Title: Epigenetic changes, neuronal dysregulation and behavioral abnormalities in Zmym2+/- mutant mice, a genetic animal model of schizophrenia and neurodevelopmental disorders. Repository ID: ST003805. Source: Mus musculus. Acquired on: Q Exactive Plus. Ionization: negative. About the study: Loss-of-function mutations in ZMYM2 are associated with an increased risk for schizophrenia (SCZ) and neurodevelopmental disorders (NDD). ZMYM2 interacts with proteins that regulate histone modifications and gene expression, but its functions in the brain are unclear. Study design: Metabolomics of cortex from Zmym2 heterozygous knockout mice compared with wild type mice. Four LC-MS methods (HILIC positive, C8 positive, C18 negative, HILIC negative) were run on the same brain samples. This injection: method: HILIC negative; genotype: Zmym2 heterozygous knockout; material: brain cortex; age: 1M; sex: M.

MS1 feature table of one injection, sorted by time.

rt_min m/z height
2.91 430.149 1.4e5
2.92 339.201 1.3e5
2.93 95.997 4.5e5
2.93 449.268 2.1e5
2.93 423.253 5.7e5
2.93 325.185 3.3e5
2.93 433.274 3.3e5
2.93 73.029 3.0e5
2.93 118.076 1.3e5
2.94 97.988 1.1e6
2.94 390.255 1.3e5
2.94 117.075 1.4e6
2.94 76.970 1.1e6
2.94 94.981 6.7e5
2.94 589.218 1.7e5
2.95 407.258 1.3e6
2.95 158.912 7.5e5
2.95 75.009 1.5e5
2.96 173.958 6.2e5
2.96 453.106 5.8e5
2.96 95.997 4.7e5
2.96 311.169 3.9e5
2.96 433.297 3.0e5
2.96 281.143 6.7e5
2.96 173.018 3.2e5
2.96 90.986 2.2e5
2.96 295.123 1.6e5
2.96 315.104 1.3e5
2.97 94.981 6.7e5
2.97 452.110 1.9e5
2.97 176.043 6.0e5
2.98 136.937 1.6e5
2.98 215.040 9.5e5
2.98 197.030 1.5e5
2.99 188.021 1.8e5
2.99 126.003 1.5e5
3.00 95.997 4.6e5
3.00 152.044 2.5e5
3.00 173.009 2.5e5
3.00 393.085 1.9e5
3.00 297.154 1.8e5
3.00 285.047 3.7e5
3.01 160.912 7.0e5
3.01 76.970 1.0e6
3.01 174.962 1.4e5
3.01 557.302 1.7e5
3.01 182.029 1.3e5
3.02 76.970 1.1e6
3.02 94.981 6.7e5
3.02 246.941 2.1e5
3.02 169.963 2.0e5
3.03 155.947 8.7e5
3.03 114.056 8.1e5
3.03 451.091 4.1e5
3.03 187.973 3.1e5
3.03 170.960 1.4e5
3.03 174.955 5.3e5
3.03 253.021 3.2e5
3.03 367.359 2.6e5
3.03 407.281 1.7e5
3.04 97.988 1.4e6
3.04 140.018 8.2e5
3.04 200.990 4.3e5
3.04 249.977 2.2e5
3.04 136.937 1.9e5
3.04 156.944 5.8e5
3.05 90.986 2.3e5
3.05 188.971 2.2e5
3.05 155.010 1.5e6
3.05 365.343 6.2e5
3.05 128.035 5.5e5
3.05 183.018 2.4e5
3.05 233.924 1.4e5
3.06 95.997 5.1e5
3.06 339.328 3.4e5
3.06 97.988 1.3e6
3.06 364.088 2.5e5
3.07 146.082 5.8e5
3.07 112.986 4.4e5
3.07 435.137 4.1e5
3.07 283.082 1.6e5
3.07 187.109 1.4e5
3.08 127.015 1.6e5
3.08 130.062 1.5e6
3.08 150.042 8.6e5
3.08 482.120 1.4e6
3.08 128.035 1.4e6
3.08 357.281 5.7e5
3.08 240.133 2.1e5
3.08 367.063 1.3e5
3.09 355.265 9.2e5
3.09 311.296 6.0e5
3.09 335.296 3.1e5
3.09 220.119 1.4e5
3.09 409.237 7.3e5
3.09 333.280 7.2e5
3.09 501.199 2.7e5
3.09 285.250 1.8e5
3.09 346.987 1.7e5
3.09 345.081 1.5e5
3.10 239.129 1.4e6
3.10 92.025 1.2e6
3.10 359.296 9.5e5
3.10 303.205 2.5e5
3.10 248.967 1.3e5
3.10 294.180 1.3e5
3.11 555.274 6.3e5
3.11 326.658 5.4e5
3.11 242.177 4.4e5
3.11 327.805 4.0e5
3.11 81.810 2.6e5
3.11 410.240 2.0e5
3.11 480.285 1.5e5
3.11 510.292 1.5e5
3.11 229.197 6.8e5
3.11 343.228 1.8e5
3.12 128.035 1.6e6
3.12 172.992 1.7e5
3.12 78.724 1.5e5
3.12 160.062 1.4e5
3.12 509.289 5.3e5
3.12 249.186 1.9e5
3.13 440.106 3.0e5
3.13 215.115 2.3e5
3.13 422.100 1.0e6
3.13 241.145 5.7e5
3.13 531.273 2.7e5
3.13 191.181 2.5e5
3.13 303.570 2.0e5
3.13 71.014 1.5e5
3.14 75.810 6.5e5
3.14 135.025 5.0e5
3.14 197.155 4.4e5
3.14 102.056 3.8e5
3.14 205.196 2.7e5
3.14 302.895 2.3e5
3.14 76.061 1.3e5
3.14 303.743 1.0e6
3.14 304.219 5.5e5
3.14 461.254 4.3e5
3.14 508.073 2.9e5
3.14 303.753 2.8e5
3.14 515.305 1.8e5
3.14 297.281 1.7e5
3.14 282.711 1.7e5
3.15 385.237 1.5e6
3.15 302.720 1.3e6
3.15 146.966 6.1e5
3.15 297.244 5.9e5
3.15 302.221 5.0e5
3.15 271.228 4.1e5
3.15 325.218 2.9e5
3.15 629.457 2.9e5
3.15 73.121 2.8e5
3.15 303.575 2.6e5
3.15 485.254 2.0e5
3.15 146.082 4.6e5
3.15 483.273 4.5e5
3.15 483.297 2.0e5
3.15 283.733 1.9e5
3.15 282.801 3.6e5
3.15 477.199 2.5e5
3.15 301.954 1.8e5
3.16 123.991 1.6e6
3.16 363.252 1.3e6
3.16 280.790 1.0e6
3.16 281.704 8.4e5
3.16 295.265 5.1e5
3.16 260.247 4.6e5
3.16 100.040 3.4e5
3.16 283.725 3.3e5
3.16 284.260 2.8e5
3.16 72.984 2.0e5
3.16 73.120 3.2e5
3.16 175.039 2.7e5
3.16 70.817 1.8e5
3.17 277.218 1.4e6
3.17 365.268 5.0e5
3.17 299.260 2.6e5
3.17 281.713 2.6e5
3.17 280.108 1.7e5
3.17 70.314 4.6e5
3.17 149.047 3.4e5
3.17 268.236 3.3e5
3.17 172.992 1.7e5
3.18 220.009 9.7e5
3.18 135.026 9.5e5
3.18 242.080 5.1e5
3.18 407.282 2.1e5
3.18 281.791 2.1e5
3.19 137.036 5.4e5
3.19 215.040 2.4e5
3.19 377.237 2.3e5
3.19 439.270 2.0e5
3.19 351.221 2.0e5
3.19 361.237 1.6e5
3.19 239.077 1.7e5
3.19 267.233 1.3e6
3.19 337.237 8.8e5
3.19 294.056 4.8e5
